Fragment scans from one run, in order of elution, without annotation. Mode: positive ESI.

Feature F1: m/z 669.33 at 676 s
peak_mz|rel. int.
651.7767|1.00
652.5262|0.63
295.3503|0.33
660.6776|0.28
613.3881|0.20
611.5233|0.19
623.3571|0.16
340.0806|0.16
609.5209|0.14
634.6728|0.13
633.7228|0.12
595.4681|0.11
650.8246|0.09
484.3680|0.08
624.4607|0.08
277.2320|0.08
606.7889|0.07
539.4617|0.07
637.4948|0.07
621.4288|0.06
610.4474|0.06
479.3200|0.06
403.3936|0.06
369.3583|0.06
491.4103|0.06
566.4529|0.05
481.3862|0.05
291.2053|0.05
464.2628|0.05
579.4203|0.05
625.4241|0.05
537.4880|0.05
523.2120|0.05
635.4730|0.04
341.2537|0.04
548.5535|0.04

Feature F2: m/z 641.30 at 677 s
peak_mz|rel. int.
632.8944|1.00
623.5726|0.99
624.4496|0.86
633.5756|0.59
267.2895|0.49
583.3789|0.34
581.3821|0.27
527.1808|0.24
227.1836|0.24
562.8349|0.23
611.2690|0.22
595.5144|0.21
596.5481|0.21
557.3873|0.19
539.3947|0.18
529.3863|0.18
609.5057|0.16
377.3608|0.15
340.0311|0.14
585.3464|0.13
353.2924|0.13
567.6197|0.12
563.5140|0.12
511.3318|0.11
605.3737|0.11
570.4164|0.11
351.1629|0.10
597.6179|0.10
453.4975|0.09
403.3224|0.09
630.3766|0.09
455.4387|0.09
235.1524|0.08
547.5597|0.08
487.4391|0.08
371.3398|0.08

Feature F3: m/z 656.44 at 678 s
peak_mz|rel. int.
648.1224|1.00
585.0793|0.12
626.3057|0.11
639.4960|0.08
638.5810|0.05
352.9254|0.03
604.0537|0.03
330.9270|0.02
374.9008|0.02

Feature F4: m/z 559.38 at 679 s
peak_mz|rel. int.
277.2154|1.00
133.0855|0.98
233.1893|0.57
165.0906|0.48
121.0643|0.31
177.1115|0.25
209.1166|0.19
147.0801|0.18
471.3304|0.08
359.2056|0.08
321.2406|0.07
149.0953|0.06
191.1066|0.06
259.2052|0.06
221.1389|0.05
447.2571|0.04
167.1064|0.04
131.0700|0.04
175.0957|0.03
123.0803|0.03
163.1097|0.03
193.1224|0.03
211.1324|0.03
275.2362|0.03
271.1540|0.03
315.1807|0.02
119.0479|0.02
303.2337|0.02
235.1316|0.02
233.1481|0.02
117.0915|0.02

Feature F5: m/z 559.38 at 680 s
peak_mz|rel. int.
447.2686|1.00
277.1952|0.54
471.2729|0.31
515.3450|0.24
321.2170|0.21
541.3683|0.20
516.3617|0.15
514.4324|0.14
177.1015|0.13
542.4113|0.13
255.1978|0.12
133.1367|0.11
235.1393|0.09
323.2314|0.09
359.1747|0.08
501.3183|0.08
550.3362|0.08
365.1762|0.07
265.2017|0.07
221.1522|0.07
303.2609|0.07
496.6553|0.07
403.2738|0.06
551.1124|0.05
279.1289|0.05
309.2883|0.05
175.0742|0.05
253.1157|0.04
353.1540|0.04
283.1162|0.04
427.3427|0.04
453.3270|0.04
209.1442|0.04
233.1605|0.04
165.1399|0.03
343.3041|0.03

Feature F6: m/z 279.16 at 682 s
peak_mz|rel. int.
205.0207|1.00
261.2030|0.33
149.0405|0.29
223.1277|0.08
243.2143|0.06
233.1965|0.04
195.1335|0.04
221.1469|0.04
151.1073|0.03
181.1262|0.03
179.2151|0.03
153.0717|0.03
219.1641|0.02
167.0574|0.02
209.2017|0.02
163.1839|0.02
137.1398|0.02
177.2054|0.02

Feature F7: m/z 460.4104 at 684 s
peak_mz|rel. int.
348.3052|1.00
321.2625|0.30
140.1098|0.12
442.3078|0.10
443.2653|0.08
349.2592|0.08
405.1962|0.07
353.1532|0.05
397.2223|0.03
227.2166|0.02

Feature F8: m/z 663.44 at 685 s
peak_mz|rel. int.
646.3707|1.00
603.4140|0.59
607.4235|0.41
551.3807|0.08
647.0031|0.03
654.9312|0.03

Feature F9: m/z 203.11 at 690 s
peak_mz|rel. int.
203.1062|1.00
161.0958|0.21
175.1114|0.07
175.0752|0.02
135.0803|0.01
147.0802|0.01
147.1162|0.01

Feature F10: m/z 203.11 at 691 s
peak_mz|rel. int.
161.0623|1.00
175.0932|0.51
203.1118|0.11
185.1471|0.09
147.1570|0.06
143.1096|0.03
133.0909|0.03
159.1429|0.02

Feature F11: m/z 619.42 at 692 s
peak_mz|rel. int.
602.4268|1.00
559.4135|0.47
601.7757|0.11
603.4122|0.04
610.7916|0.04

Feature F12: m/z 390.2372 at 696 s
peak_mz|rel. int.
306.1997|1.00
307.1324|0.16
362.2451|0.06
223.1376|0.04

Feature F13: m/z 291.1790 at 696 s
peak_mz|rel. int.
235.1180|1.00
273.2293|0.30
179.0797|0.26
151.1273|0.12
169.2048|0.09
233.2169|0.03
133.1397|0.03
149.1561|0.02
173.1936|0.02
89.1109|0.02
245.2768|0.02
207.2202|0.02
249.1635|0.02

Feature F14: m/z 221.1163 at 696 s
peak_mz|rel. int.
221.1169|1.00
165.0544|0.42
179.1064|0.30
203.1064|0.04
193.1220|0.03
137.0595|0.02
161.0959|0.01
175.1115|0.01
203.1432|0.01
151.0752|0.01

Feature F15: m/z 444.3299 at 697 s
peak_mz|rel. int.
315.1795|1.00
133.0857|0.51
165.0907|0.48
121.0645|0.33
277.2156|0.28
209.1168|0.24
233.1894|0.18
177.1118|0.11
427.3041|0.10
271.1534|0.08
227.1273|0.07
147.0802|0.06
321.2424|0.02

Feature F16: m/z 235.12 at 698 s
peak_mz|rel. int.
165.1184|1.00
217.1232|0.98
179.1334|0.69
151.0612|0.60
193.1145|0.31
207.1754|0.26
137.1483|0.19
175.1431|0.18
189.1780|0.14
161.2005|0.14
123.1128|0.11
69.0790|0.10
177.1649|0.07
135.1684|0.07
149.1097|0.07
147.1332|0.07
113.1028|0.07
139.1642|0.05
163.1391|0.04
125.1391|0.04
109.1420|0.03
199.2349|0.03
167.1653|0.03
55.0267|0.03
173.1702|0.03
121.0390|0.02

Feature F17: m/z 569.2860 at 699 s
peak_mz|rel. int.
560.2251|1.00
325.1723|0.56
285.1339|0.52
560.9174|0.36
327.1644|0.29
135.0387|0.28
265.1253|0.17
497.0578|0.13
551.4178|0.13
486.3647|0.09
283.1418|0.08
552.4452|0.08
457.3311|0.06
173.0643|0.06
159.0921|0.04
509.3997|0.04
487.3116|0.04
439.2981|0.03
467.2549|0.03
550.4717|0.03
148.9770|0.03
511.3237|0.03
191.1313|0.03
475.2717|0.03
495.3734|0.02
485.3724|0.02
497.8265|0.02
557.6681|0.02

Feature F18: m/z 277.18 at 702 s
peak_mz|rel. int.
221.1310|1.00
259.2096|0.52
219.1263|0.46
155.1028|0.18
149.1098|0.13
233.2043|0.13
165.0855|0.13
203.0732|0.08
231.2304|0.07
163.1735|0.06
151.1186|0.05
193.1316|0.05
217.1629|0.05
147.1761|0.05
209.1328|0.04
161.1940|0.04
235.1786|0.04
179.1992|0.03
191.1526|0.03
241.2726|0.03
135.1234|0.03
207.1458|0.03
137.1474|0.03
249.2328|0.03
189.1988|0.02
205.2041|0.02

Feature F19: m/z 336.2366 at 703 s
peak_mz|rel. int.
318.2449|1.00
123.1172|0.93
133.0862|0.80
318.2768|0.71
119.0854|0.67
122.0545|0.65
137.8516|0.47
253.8727|0.44
171.9306|0.43
180.7815|0.40
181.8644|0.39
114.8884|0.38

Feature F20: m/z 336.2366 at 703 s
peak_mz|rel. int.
318.3462|1.00
291.2677|0.59
195.0444|0.31
319.2964|0.22
196.1056|0.22
280.2012|0.17
304.3618|0.16
300.2029|0.14
89.1068|0.14
133.0912|0.10
301.3156|0.09
262.1891|0.09
292.2076|0.09
248.2057|0.09
281.0282|0.07
290.3203|0.07
240.2224|0.06
277.2853|0.06
294.2996|0.06
308.3349|0.06
266.3170|0.06
178.1519|0.06
206.1833|0.05
252.2859|0.05
226.1941|0.05
210.1851|0.05
218.1728|0.05
220.0901|0.05
309.1817|0.05
321.2082|0.05
273.2175|0.04
224.1529|0.04
165.1426|0.04
235.0912|0.04
236.1599|0.04
151.0613|0.04

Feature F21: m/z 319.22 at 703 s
peak_mz|rel. int.
221.1507|1.00
249.1455|0.32
319.2238|0.32
179.0675|0.07
149.0595|0.06
291.2288|0.04
165.0909|0.04
167.0672|0.03
135.0803|0.03
151.0724|0.02
261.1844|0.02
301.2148|0.02
151.1480|0.02
137.1322|0.02

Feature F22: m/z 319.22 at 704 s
peak_mz|rel. int.
249.1793|1.00
301.2183|0.61
263.1275|0.44
221.1463|0.27
197.1631|0.23
207.0399|0.13
149.0893|0.08
137.1301|0.08
291.2279|0.08
273.2519|0.07
217.1331|0.07
151.1448|0.07
179.1221|0.05
261.1218|0.05
191.1393|0.05
259.1739|0.04
283.1933|0.04
123.1042|0.04
135.1465|0.04
277.2188|0.03
165.1417|0.03
177.1804|0.03
245.2406|0.03
193.2050|0.03
163.1362|0.02
302.2717|0.02
169.1082|0.02
219.1709|0.02
205.2417|0.02
161.1086|0.02
109.0514|0.02
233.1747|0.02
231.1879|0.02

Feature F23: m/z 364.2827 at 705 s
peak_mz|rel. int.
364.2793|1.00
346.2928|0.68
347.2845|0.42
319.2547|0.14
304.3701|0.14
291.3091|0.11
308.2778|0.07
332.3106|0.06
328.2869|0.06
306.3610|0.05
318.1566|0.05
307.3222|0.05
309.2506|0.05
348.2718|0.05
320.2325|0.04
182.2101|0.04
262.3231|0.04
290.3029|0.04
238.2132|0.04
277.3014|0.04
113.1502|0.04
292.3247|0.04
253.2509|0.03
322.3341|0.03
305.3765|0.03
329.2912|0.03
149.1730|0.03
137.1224|0.03
109.1245|0.03
310.3192|0.03
151.1946|0.02
321.2808|0.02
121.0318|0.02
177.1985|0.02
246.1238|0.02
168.2165|0.02

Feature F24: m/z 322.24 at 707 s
peak_mz|rel. int.
304.2245|1.00
305.3046|0.20
303.2448|0.12
220.0122|0.11
286.2569|0.10
266.3152|0.08
209.2547|0.07
265.1980|0.07
236.2340|0.06
264.1593|0.05
151.1705|0.05
149.1393|0.05
109.1202|0.05
123.1267|0.05
210.2204|0.05
137.0609|0.04
196.2005|0.04
238.2739|0.04
290.2219|0.04
262.2836|0.04
252.2101|0.04
121.0958|0.04
248.2963|0.03
163.1504|0.03
182.1633|0.03
235.2800|0.03
261.2497|0.03
136.0671|0.03
244.2094|0.03
287.1113|0.03
139.1199|0.03
173.1824|0.03
222.2266|0.03
165.2110|0.03
224.2357|0.03
198.2309|0.03

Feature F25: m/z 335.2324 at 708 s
peak_mz|rel. int.
195.1096|1.00
317.2714|0.94
265.2211|0.31
229.2167|0.30
177.1174|0.25
89.0601|0.22
303.2255|0.21
133.1265|0.19
299.2805|0.10
289.2807|0.09
123.0924|0.09
223.1708|0.09
261.2344|0.09
277.2154|0.08
247.2609|0.08
149.1342|0.08
307.2854|0.07
291.2455|0.07
165.2132|0.07
233.0965|0.06
273.3322|0.06
279.2519|0.06
217.1465|0.06
151.1057|0.05
251.2543|0.05
318.3595|0.05
207.1891|0.05
275.2507|0.05
163.1780|0.04
209.2534|0.04
119.1412|0.04
205.2368|0.04
213.2408|0.03
187.1956|0.03
135.1716|0.03
139.1804|0.03

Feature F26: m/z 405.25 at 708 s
peak_mz|rel. int.
303.1810|1.00
375.2509|0.57
170.1412|0.56
169.1333|0.13
291.1937|0.11
321.1916|0.08
265.2267|0.03
219.1358|0.03
155.1179|0.02

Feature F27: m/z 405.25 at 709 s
peak_mz|rel. int.
303.2216|1.00
375.2886|0.84
170.1684|0.20
387.3177|0.11
169.1944|0.06
265.2883|0.03

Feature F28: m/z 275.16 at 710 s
peak_mz|rel. int.
257.1822|1.00
219.0901|0.47
191.1443|0.35
149.1265|0.23
229.1978|0.15
205.0557|0.15
217.2052|0.13
153.1474|0.12
233.1446|0.12
247.1675|0.12
201.1019|0.11
163.2102|0.09
187.1619|0.09
189.1239|0.09
258.1686|0.08
215.1712|0.06
175.1996|0.06
135.1094|0.06
203.2250|0.05
173.2135|0.05
231.1118|0.04
121.0749|0.04
165.2111|0.04
137.1329|0.04
147.1810|0.04
219.8390|0.03
179.1936|0.03
193.1544|0.03
239.2368|0.03
159.1855|0.03
161.2090|0.03
111.1281|0.02
107.0866|0.02
213.0367|0.02
145.1187|0.02

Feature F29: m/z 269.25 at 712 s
peak_mz|rel. int.
233.2274|1.00
251.1997|0.93
127.0999|0.31
123.0887|0.31
109.0941|0.31
137.1400|0.20
191.1819|0.14
163.1947|0.11
177.1401|0.09
223.1718|0.09
149.1124|0.08
213.2319|0.07
225.2543|0.07
207.1997|0.07
205.1808|0.06
95.0717|0.06
209.1586|0.06
193.1888|0.05
165.1702|0.05
167.1693|0.04
195.2207|0.04
211.1094|0.04
227.1778|0.04
155.1022|0.04
181.1175|0.03
141.1713|0.03
135.1197|0.03
153.1136|0.03
252.0340|0.03
85.1172|0.03
241.2983|0.03
97.1357|0.02
81.0925|0.02
215.0963|0.02
125.1050|0.02

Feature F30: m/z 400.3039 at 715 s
peak_mz|rel. int.
383.2198|1.00
300.1513|0.24
299.1460|0.12
344.1309|0.09
199.0714|0.04
400.3053|0.03
383.8508|0.03
355.2918|0.03
343.1373|0.03

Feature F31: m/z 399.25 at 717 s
peak_mz|rel. int.
343.1295|1.00
199.0725|0.77
287.0673|0.33
143.0101|0.26
101.0956|0.17
98.9837|0.17
299.1608|0.09
124.9996|0.08
283.1094|0.07
227.0466|0.04
243.0987|0.04
175.0142|0.03
149.0596|0.02

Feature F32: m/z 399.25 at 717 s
peak_mz|rel. int.
299.1978|1.00
343.0943|0.31
199.0647|0.15
381.2549|0.02

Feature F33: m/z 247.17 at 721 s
peak_mz|rel. int.
229.1546|1.00
191.0724|0.88
177.0955|0.70
247.1691|0.50
107.0720|0.20
149.1746|0.16
163.1776|0.14
135.0653|0.13
219.2001|0.11
189.1583|0.09
203.2021|0.09
175.1910|0.07
201.1611|0.07
151.1330|0.06
205.2429|0.05
123.1216|0.05
124.1222|0.04
173.1203|0.03
89.0447|0.03
187.1939|0.03
109.1062|0.03
145.1431|0.02

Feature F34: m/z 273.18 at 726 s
peak_mz|rel. int.
255.1601|1.00
217.1725|0.28
149.1509|0.18
189.1178|0.12
245.2670|0.11
203.2331|0.11
215.2144|0.09
135.1574|0.09
151.1751|0.08
177.1852|0.07
256.1966|0.07
175.0980|0.07
231.2060|0.06
163.0717|0.06
229.0974|0.05
227.2538|0.04
213.2461|0.04
187.1665|0.03
123.1395|0.03
173.1897|0.03
161.1803|0.03
109.1142|0.03
211.1631|0.02
237.2149|0.02
201.1688|0.02

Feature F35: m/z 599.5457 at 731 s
peak_mz|rel. int.
599.5465|1.00
140.1431|0.31
460.4114|0.24
487.4221|0.11
486.4269|0.09
348.2861|0.04
581.5002|0.02
374.3021|0.02
412.3175|0.01

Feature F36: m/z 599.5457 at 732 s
peak_mz|rel. int.
487.4682|1.00
460.4777|0.57
581.5560|0.11
486.5006|0.11
348.3314|0.05
140.1509|0.05
488.2515|0.04

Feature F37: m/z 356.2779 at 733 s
peak_mz|rel. int.
227.1390|1.00
339.2663|0.72
338.4213|0.23
234.1771|0.07
320.3022|0.06
300.1590|0.05
233.1547|0.03
310.2692|0.02
311.3202|0.02

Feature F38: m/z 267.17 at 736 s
peak_mz|rel. int.
211.0815|1.00
155.0769|0.19
249.1903|0.17
99.0280|0.08
231.2574|0.07
209.2635|0.05
109.1334|0.02
225.2841|0.02
123.1372|0.02

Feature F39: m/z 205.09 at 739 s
peak_mz|rel. int.
135.0827|1.00
149.0790|0.95
187.1013|0.65
163.1379|0.62
177.2088|0.42
159.1515|0.19
121.1524|0.16
145.0872|0.06
81.1103|0.05
164.1155|0.04
169.1862|0.03
188.2033|0.03
105.1121|0.03
57.0124|0.02

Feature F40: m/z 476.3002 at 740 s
peak_mz|rel. int.
459.2856|1.00
191.1315|0.65
458.3542|0.40
441.1296|0.14
420.2719|0.13
309.2873|0.11
364.2988|0.10
418.4442|0.08
431.3244|0.07
419.2912|0.07
416.4011|0.06
403.3074|0.06
468.1442|0.05
430.3157|0.05
346.3521|0.04
413.3022|0.04
363.3740|0.04
173.0604|0.04
444.3981|0.04
253.1945|0.04
388.3359|0.04
300.2900|0.03
385.4037|0.03
457.5257|0.03
421.1468|0.03
291.2170|0.03
141.1355|0.03
365.3910|0.03
292.2290|0.03
234.2127|0.03
358.3007|0.03
467.2192|0.03
248.2279|0.03
402.2527|0.03
460.3652|0.03
433.3764|0.03

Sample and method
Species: Homo sapiens
MS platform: LTQ Orbitrap Velos
Treatment: mock infection
Time: 48 h
Extract: MPLEx chloroform phase (lipids)
Method: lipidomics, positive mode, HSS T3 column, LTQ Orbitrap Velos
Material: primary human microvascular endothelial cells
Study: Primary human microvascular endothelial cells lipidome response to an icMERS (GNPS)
